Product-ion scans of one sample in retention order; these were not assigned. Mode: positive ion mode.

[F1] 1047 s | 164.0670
82.0143=12 / 94.0657=6 / 100.0247=100 / 101.0254=13 / 102.0222=11 / 118.0351=41 / 119.0362=8 / 120.0329=6 / 120.0813=3 / 121.9579=3 / 122.0604=4 / 123.0403=12 / 123.0555=3 / 124.0407=3 / 138.0545=3 / 141.0509=6 / 142.0258=4 / 142.9668=28

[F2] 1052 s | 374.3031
56.9069=2 / 57.0708=4 / 76.9891=2 / 90.9772=16 / 168.9446=3 / 184.8886=9 / 209.1282=4 / 283.2619=21 / 284.2675=5 / 293.1859=5 / 302.1861=9 / 374.3027=100

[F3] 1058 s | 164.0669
82.0143=14 / 92.1270=4 / 94.0656=7 / 100.0247=100 / 101.0254=9 / 102.0221=14 / 105.0339=3 / 118.0351=36 / 119.0368=4 / 120.0328=6 / 120.0808=3 / 121.9576=3 / 122.0600=4 / 123.0402=12 / 124.0401=3 / 137.0959=3 / 141.0509=5 / 142.9669=27

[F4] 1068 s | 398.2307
57.0705=4 / 70.0660=11 / 81.0703=3 / 85.1016=4 / 88.0761=5 / 90.9771=5 / 95.0857=3 / 109.1013=3 / 115.9645=4 / 149.0233=100 / 150.0265=7 / 168.1522=3 / 296.1280=7 / 309.2783=10 / 310.3099=3 / 311.2941=15 / 352.3561=23 / 355.1091=6

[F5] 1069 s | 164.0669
82.0145=15 / 94.0655=12 / 100.0247=100 / 101.0254=11 / 102.0225=11 / 105.0341=3 / 118.0351=41 / 119.0360=6 / 120.0808=4 / 122.0601=4 / 123.0402=9 / 123.0551=4 / 123.0805=3 / 138.0550=3 / 140.9726=3 / 141.0507=7 / 142.9668=35 / 164.0697=4

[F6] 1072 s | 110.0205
87.0045=9 / 88.0047=14 / 89.0025=3 / 93.0578=100 / 94.0609=12 / 96.0099=6 / 97.0100=22 / 98.0076=5 / 100.0115=5 / 106.0151=3 / 108.0811=67

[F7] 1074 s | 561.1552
280.0727=92 / 281.0799=100 / 282.0836=15 / 501.1338=3 / 543.1412=3

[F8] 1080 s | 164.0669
82.0141=11 / 83.0151=3 / 94.0655=11 / 100.0247=100 / 101.0254=14 / 102.0221=10 / 105.0339=3 / 118.0350=42 / 119.0366=5 / 120.0332=4 / 122.0602=5 / 123.0400=14 / 123.0551=5 / 124.0406=3 / 138.0547=4 / 141.0506=5 / 142.9666=32 / 164.0704=5

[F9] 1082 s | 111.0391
87.0046=65 / 88.0047=57 / 89.0021=28 / 94.0611=33 / 96.0098=22 / 97.0100=100 / 98.0076=52 / 100.0114=25 / 106.0152=15 / 107.0132=8 / 109.0841=22

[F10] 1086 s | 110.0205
87.0045=13 / 88.0048=10 / 89.0026=4 / 93.0577=100 / 94.0611=12 / 96.0096=4 / 97.0099=22 / 98.0073=5 / 100.0114=4 / 106.0151=2 / 108.0810=77

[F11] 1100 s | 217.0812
57.0707=10 / 80.9485=53 / 82.9454=11 / 90.9772=17 / 116.0532=10 / 133.9300=49 / 135.9264=31 / 149.0189=42 / 151.9406=100 / 152.9388=11 / 153.9369=84 / 169.9518=10 / 171.9477=9 / 172.1153=9 / 174.9568=18 / 203.1433=14 / 215.1240=26 / 217.0814=59

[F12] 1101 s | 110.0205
87.0044=7 / 88.0047=11 / 89.0023=3 / 93.0577=100 / 94.0609=14 / 96.0096=3 / 97.0100=17 / 98.0075=5 / 100.0115=5 / 106.0151=2 / 108.0810=75

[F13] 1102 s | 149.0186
64.9280=4 / 84.0450=3 / 93.0577=19 / 105.9540=2 / 108.0810=100 / 109.0843=9 / 123.9644=27 / 128.0192=4 / 146.9803=3

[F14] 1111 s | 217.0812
80.9484=43 / 82.9455=19 / 90.9773=20 / 116.0535=7 / 133.9301=43 / 135.9264=47 / 149.0185=43 / 151.9408=100 / 152.9385=12 / 153.9367=83 / 154.9360=7 / 169.9517=11 / 174.9568=11 / 176.9539=17 / 178.1594=11 / 203.1437=15 / 215.1253=23 / 217.0815=38

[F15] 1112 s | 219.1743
53.0109=2 / 57.0705=2 / 82.9453=10 / 121.1011=3 / 135.9262=13 / 137.9228=4 / 153.9368=26 / 154.9355=4 / 155.9332=7 / 161.0596=7 / 167.8544=3 / 177.0823=2 / 178.1585=4 / 186.0360=2 / 203.1430=10 / 205.1593=7 / 217.1040=4 / 219.1742=100

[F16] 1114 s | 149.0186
64.9280=5 / 84.0450=2 / 93.0577=20 / 105.9540=3 / 108.0810=100 / 109.0844=8 / 123.9644=27 / 128.0193=4 / 146.9802=3

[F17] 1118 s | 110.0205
87.0044=4 / 88.0047=9 / 89.0025=4 / 93.0578=100 / 94.0611=12 / 96.0098=2 / 97.0100=18 / 98.0075=6 / 100.0115=3 / 106.0150=2 / 108.0810=76

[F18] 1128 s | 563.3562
57.0708=6 / 83.0863=4 / 89.0603=9 / 90.9771=5 / 97.1017=3 / 133.0864=3 / 184.8894=5 / 265.0759=6 / 265.1044=100 / 266.1076=15 / 282.2791=4 / 299.2581=14 / 310.3104=5 / 318.9372=4 / 321.1313=6 / 491.3863=6 / 492.3817=3 / 563.3528=50

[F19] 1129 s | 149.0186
62.9826=2 / 64.9280=4 / 93.0577=19 / 105.9540=3 / 108.0810=100 / 109.0842=8 / 123.9644=27 / 128.0192=4 / 146.9803=3

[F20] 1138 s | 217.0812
80.9484=64 / 82.9455=27 / 90.9772=21 / 92.9044=8 / 133.9301=51 / 135.9263=55 / 149.0185=60 / 151.9408=100 / 152.9387=12 / 153.9370=100 / 169.9515=8 / 171.9483=9 / 174.9569=20 / 176.9529=13 / 178.1606=10 / 203.1438=14 / 215.1247=11 / 217.0814=53

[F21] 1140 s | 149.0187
64.9280=5 / 93.0578=19 / 105.9542=2 / 108.0811=100 / 109.0843=8 / 123.9645=27 / 128.0191=2 / 146.9802=3

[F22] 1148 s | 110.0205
87.0045=3 / 88.0047=7 / 93.0578=100 / 94.0610=14 / 96.0098=2 / 97.0100=12 / 98.0077=4 / 100.0117=2 / 108.0811=76

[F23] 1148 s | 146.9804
62.9299=15 / 64.9281=13 / 93.0577=10 / 103.9558=8 / 105.9540=8 / 108.0811=60 / 121.9663=93 / 122.9698=5 / 123.9645=100 / 124.9681=2 / 144.9822=10 / 146.9803=12

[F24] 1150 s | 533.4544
57.0707=5 / 64.9782=5 / 71.0864=6 / 89.0601=7 / 90.9775=6 / 95.0858=8 / 192.0293=5 / 231.1415=11 / 320.9686=5 / 398.3827=6 / 454.9871=6 / 475.1378=5 / 533.4545=100

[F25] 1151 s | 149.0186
64.9280=5 / 93.0577=22 / 105.9539=3 / 108.0810=100 / 109.0843=9 / 123.9645=29 / 128.0193=2 / 146.9802=3

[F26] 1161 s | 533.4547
85.1018=6 / 90.9773=9 / 92.1268=15 / 109.1014=8 / 165.9703=6 / 315.1425=6 / 533.4542=100

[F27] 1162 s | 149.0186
64.9281=5 / 93.0578=20 / 105.9541=3 / 108.0811=100 / 109.0844=8 / 123.9645=31 / 146.9803=4

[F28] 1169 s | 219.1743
80.9485=4 / 82.9452=11 / 92.1200=4 / 95.0861=3 / 135.9261=14 / 137.9223=4 / 153.9370=26 / 155.9332=7 / 161.0592=5 / 178.1590=5 / 203.1430=8 / 205.1602=4 / 217.1044=13 / 219.1742=100

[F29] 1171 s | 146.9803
62.9298=16 / 64.9280=13 / 93.0577=10 / 103.9559=8 / 105.9541=8 / 108.0811=58 / 121.9663=93 / 122.9699=4 / 123.9645=100 / 124.9679=2 / 144.9821=9 / 146.9802=8

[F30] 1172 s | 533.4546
69.0705=11 / 72.9096=6 / 87.0445=8 / 89.0602=20 / 90.9769=8 / 95.0859=6 / 97.1015=6 / 109.1014=9 / 133.0860=12 / 148.0482=5 / 179.8941=6 / 309.2787=18 / 336.0627=7 / 428.9509=6 / 462.2247=6 / 515.5969=6 / 531.3855=9 / 533.4539=100

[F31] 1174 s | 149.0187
64.9280=6 / 93.0578=19 / 105.9539=2 / 108.0811=100 / 109.0843=8 / 123.9644=32 / 146.9801=3

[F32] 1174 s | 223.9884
74.9382=7 / 114.9564=51 / 115.9643=29 / 116.9721=19 / 117.9799=46 / 132.9668=34 / 133.9746=14 / 139.9877=15 / 140.9955=15 / 143.9588=22 / 155.9740=17 / 159.9688=5 / 161.9695=100 / 177.9561=12 / 179.9801=13 / 184.8885=6 / 184.9854=10 / 200.9724=8

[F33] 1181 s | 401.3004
57.0706=2 / 283.2622=11 / 311.2941=100 / 312.2978=24 / 313.2999=4 / 399.2426=7 / 401.2995=35

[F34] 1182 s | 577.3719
57.0707=3 / 71.0861=5 / 83.0862=5 / 85.1017=3 / 89.0600=3 / 90.9774=5 / 95.0861=4 / 109.1015=5 / 184.8885=3 / 195.0992=8 / 265.1046=100 / 266.1087=14 / 313.2733=11 / 321.1312=4 / 321.1671=5 / 383.3157=6 / 489.3597=4 / 577.3653=40

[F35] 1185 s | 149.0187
64.9280=5 / 93.0578=19 / 105.9543=2 / 108.0811=100 / 109.0844=9 / 123.9645=27 / 146.9801=3

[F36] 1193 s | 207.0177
57.0708=5 / 80.9484=5 / 84.9603=73 / 89.0602=12 / 102.9707=12 / 115.9643=100 / 116.0533=7 / 116.9617=19 / 117.9599=34 / 125.9860=15 / 133.9748=33 / 134.9727=11 / 135.9704=11 / 143.9968=21 / 156.9910=11 / 165.9914=10 / 166.0862=12 / 184.0020=8

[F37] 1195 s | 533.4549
57.0706=10 / 81.0707=6 / 83.0861=9 / 90.9773=23 / 95.0863=11 / 109.1015=11 / 152.9347=7 / 184.8893=17 / 203.1102=19 / 277.9093=8 / 310.8535=7 / 391.9158=6 / 531.3832=7 / 533.4553=100

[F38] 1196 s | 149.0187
64.9280=5 / 93.0578=18 / 105.9542=3 / 108.0811=100 / 109.0844=8 / 123.9644=31 / 146.9799=4

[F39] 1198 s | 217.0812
62.9823=5 / 80.9485=100 / 82.9453=29 / 90.9770=45 / 133.9301=35 / 135.9262=35 / 149.0187=40 / 151.9406=65 / 152.9389=15 / 153.9370=60 / 154.9361=7 / 169.9516=5 / 174.9565=9 / 176.9534=8 / 178.1588=10 / 203.1440=9 / 215.1254=10 / 217.0818=22

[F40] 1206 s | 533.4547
57.9924=5 / 62.9226=7 / 89.0602=10 / 90.9770=18 / 95.0864=7 / 109.1017=9 / 133.0867=8 / 178.0995=6 / 184.8879=8 / 317.7419=6 / 531.3881=11 / 533.4545=100

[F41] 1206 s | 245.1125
90.9772=15 / 107.9672=32 / 124.0872=8 / 162.9069=100 / 163.9075=14 / 180.9566=8 / 184.8893=6 / 243.2888=13 / 245.1128=41

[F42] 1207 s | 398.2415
57.0706=2 / 60.0452=1 / 80.9483=1 / 81.0703=2 / 83.0861=1 / 89.0604=1 / 90.9768=1 / 149.0236=3 / 175.0053=2 / 179.0007=2 / 184.8888=2 / 189.0224=2 / 191.0008=2 / 193.0165=1 / 311.2942=64 / 333.1726=1 / 351.1802=1 / 398.2411=100

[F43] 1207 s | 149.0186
64.9280=6 / 93.0578=18 / 105.9540=3 / 108.0811=100 / 109.0843=8 / 123.9645=31 / 146.9803=4

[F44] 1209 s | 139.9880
57.9358=5 / 59.0613=60 / 60.0452=10 / 92.1211=13 / 101.0714=34 / 116.9721=100 / 118.9679=31 / 139.9881=19

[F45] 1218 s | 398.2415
60.0453=2 / 62.9031=1 / 73.0291=1 / 80.9482=2 / 89.0600=1 / 90.9770=2 / 92.1269=3 / 95.0855=2 / 128.1703=1 / 149.0228=2 / 179.1687=1 / 181.9194=1 / 184.8888=3 / 250.2770=1 / 254.0414=1 / 311.2943=27 / 338.2657=1 / 398.2412=100

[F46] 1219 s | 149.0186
62.9825=2 / 64.9280=7 / 93.0577=18 / 105.9540=4 / 108.0810=100 / 109.0843=9 / 123.9644=37 / 146.9802=4

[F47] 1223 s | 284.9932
57.0707=3 / 62.9826=5 / 80.9483=5 / 88.0762=3 / 89.0603=3 / 90.9770=6 / 107.9668=9 / 115.9640=9 / 117.9597=2 / 133.9751=3 / 149.0185=100 / 150.0217=4 / 152.0566=5 / 184.8890=19 / 185.8902=3 / 217.0814=3 / 234.8976=6 / 262.8932=5

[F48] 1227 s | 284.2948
62.9825=4 / 80.9485=7 / 89.0600=6 / 90.9773=9 / 107.9673=9 / 115.9643=9 / 117.9600=3 / 133.0859=5 / 133.9742=3 / 149.0184=100 / 150.0219=3 / 152.0571=9 / 184.8888=26 / 185.8893=4 / 233.9008=3 / 234.8977=3 / 262.8921=3 / 284.2946=92

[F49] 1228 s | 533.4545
89.0602=11 / 90.9772=8 / 133.0854=6 / 135.0035=5 / 149.0186=4 / 184.8896=5 / 185.8907=4 / 332.3961=4 / 351.2530=4 / 522.1750=5 / 533.4539=100

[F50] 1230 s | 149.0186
64.9280=6 / 93.0578=18 / 105.9541=4 / 108.0811=100 / 109.0843=8 / 123.9645=36 / 146.9803=4

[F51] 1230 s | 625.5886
307.3106=38 / 308.2935=100 / 309.2975=23 / 310.3010=2 / 325.3212=49 / 326.3249=11 / 589.5644=2

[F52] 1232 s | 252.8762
59.0499=29 / 81.0705=11 / 83.0863=7 / 87.0446=12 / 90.9771=18 / 95.0862=12 / 95.8974=6 / 107.0863=7 / 118.9718=8 / 123.0549=10 / 136.0615=67 / 184.8888=100 / 185.8897=9 / 225.8405=8

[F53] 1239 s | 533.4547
80.9484=4 / 89.0599=10 / 90.9771=15 / 149.0187=6 / 220.9594=4 / 263.8874=4 / 330.7221=5 / 533.4535=100

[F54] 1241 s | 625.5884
89.0598=2 / 195.0987=2 / 307.3105=41 / 308.2932=100 / 309.2978=26 / 323.3050=2 / 324.2868=3 / 325.3212=54 / 326.3249=11 / 489.3555=5 / 589.5622=2

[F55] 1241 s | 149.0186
64.9280=8 / 93.0578=18 / 105.9541=4 / 108.0811=100 / 109.0843=8 / 123.9645=39 / 146.9802=5

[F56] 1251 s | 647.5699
57.0709=3 / 64.9785=4 / 80.9483=6 / 89.0605=7 / 117.8633=3 / 133.0858=5 / 149.0189=4 / 272.9761=4 / 311.2951=5 / 373.7632=4 / 587.4647=4 / 645.4598=4 / 645.5517=19 / 647.5692=100

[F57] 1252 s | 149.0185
64.9280=8 / 93.0578=20 / 105.9540=3 / 108.0811=100 / 109.0843=9 / 123.9645=41 / 146.9803=4

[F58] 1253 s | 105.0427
53.0393=5 / 58.0660=10 / 59.0612=18 / 60.0816=46 / 62.0493=3 / 64.0166=100 / 65.0198=2 / 78.0470=3 / 79.0549=31 / 95.0495=13 / 103.1314=12 / 105.0449=3

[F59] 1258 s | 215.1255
62.9828=4 / 80.9485=79 / 90.9772=38 / 107.9672=6 / 109.1012=5 / 117.9707=8 / 132.9878=7 / 133.9301=18 / 135.0024=6 / 140.9854=7 / 149.0185=67 / 149.9404=6 / 151.9408=32 / 152.9391=11 / 169.9515=5 / 172.9865=5 / 174.9565=8 / 215.1254=100

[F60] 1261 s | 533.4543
57.0707=4 / 87.0442=4 / 89.0601=13 / 293.3214=3 / 311.2948=7 / 533.4536=100

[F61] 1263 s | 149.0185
64.9280=8 / 93.0577=20 / 105.9541=4 / 108.0810=100 / 109.0843=9 / 123.9644=42 / 124.9680=2 / 146.9803=5

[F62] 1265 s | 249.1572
59.0500=35 / 62.9312=6 / 73.0774=5 / 80.0499=9 / 80.9482=10 / 90.9780=6 / 134.0326=18 / 149.0187=7 / 225.0429=12 / 242.0964=6 / 249.1569=100

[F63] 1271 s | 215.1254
54.9122=4 / 69.0706=5 / 80.9485=75 / 90.9771=24 / 132.9871=11 / 133.9302=18 / 134.9283=5 / 135.0027=5 / 140.9856=6 / 149.0187=41 / 149.9404=10 / 150.9658=5 / 151.9405=37 / 152.9387=7 / 174.1285=7 / 174.9568=9 / 215.1252=100

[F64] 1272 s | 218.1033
57.0706=16 / 59.9910=13 / 80.9484=60 / 82.9456=18 / 90.9772=19 / 116.0531=52 / 135.0031=7 / 135.9266=10 / 135.9869=5 / 149.0179=27 / 152.9388=10 / 153.9374=21 / 172.1154=47 / 178.1595=26 / 195.2456=6 / 206.1841=6 / 218.1034=100

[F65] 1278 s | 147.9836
64.9280=14 / 93.0578=18 / 105.9541=9 / 106.0655=3 / 108.0811=100 / 109.0843=5 / 121.9664=3 / 122.9700=2 / 123.9645=94

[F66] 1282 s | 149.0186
64.9280=7 / 93.0578=20 / 105.9541=4 / 108.0811=100 / 109.0844=8 / 123.9645=40 / 146.9802=5

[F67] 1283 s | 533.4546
56.9002=4 / 57.0707=6 / 69.0707=4 / 81.0707=5 / 83.0862=5 / 89.0603=9 / 92.1208=9 / 101.0710=6 / 118.1285=4 / 133.0856=5 / 181.0831=4 / 355.2843=9 / 391.2426=5 / 503.3364=5 / 531.3774=6 / 533.4548=100

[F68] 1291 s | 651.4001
69.0707=3 / 81.0703=4 / 89.0602=8 / 101.0715=3 / 124.9998=3 / 133.0862=4 / 172.1760=3 / 184.0732=30 / 203.0538=5 / 249.8942=3 / 283.2621=4 / 297.2799=3 / 311.2940=7 / 462.3561=3 / 615.4222=100 / 616.4236=35 / 617.4170=4 / 651.3977=19

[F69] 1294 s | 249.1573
53.9566=4 / 57.0343=5 / 59.0500=31 / 80.0501=6 / 80.9482=5 / 184.9317=5 / 249.1570=100

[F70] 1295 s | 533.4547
89.0603=5 / 92.1214=7 / 127.9554=4 / 154.8082=4 / 181.0837=6 / 306.7955=4 / 428.0083=5 / 446.6871=5 / 475.1797=7 / 533.4550=100

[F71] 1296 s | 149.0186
64.9280=8 / 93.0578=19 / 105.9541=4 / 108.0811=100 / 109.0844=9 / 123.9645=41 / 124.9681=2 / 146.9803=5

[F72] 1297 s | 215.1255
50.9209=4 / 51.9323=4 / 56.9323=4 / 56.9672=5 / 62.9824=4 / 80.9486=34 / 90.9772=15 / 95.0865=4 / 149.0188=13 / 151.9396=5 / 174.1279=12 / 215.1252=100

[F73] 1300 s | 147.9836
64.9280=15 / 93.0578=18 / 105.9540=9 / 106.0654=3 / 108.0811=94 / 109.0844=5 / 121.9664=3 / 122.9699=2 / 123.9645=100 / 124.9680=3

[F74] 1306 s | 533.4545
50.9265=5 / 57.0706=9 / 73.0293=8 / 83.0859=7 / 89.0601=13 / 91.0054=6 / 112.0153=7 / 207.0989=6 / 232.2171=6 / 234.1050=6 / 449.5391=8 / 476.9533=7 / 533.4545=100

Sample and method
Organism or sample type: Streptomyces nojiriensis
MS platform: Q Exactive HF
Study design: Test upload of LC-MS data from Streptomyces nojiriensis, strain JCM3382, with three runs that appear to be replicates.
Strain: JCM3382
Project: Test upload 20210730 test Data set
Repository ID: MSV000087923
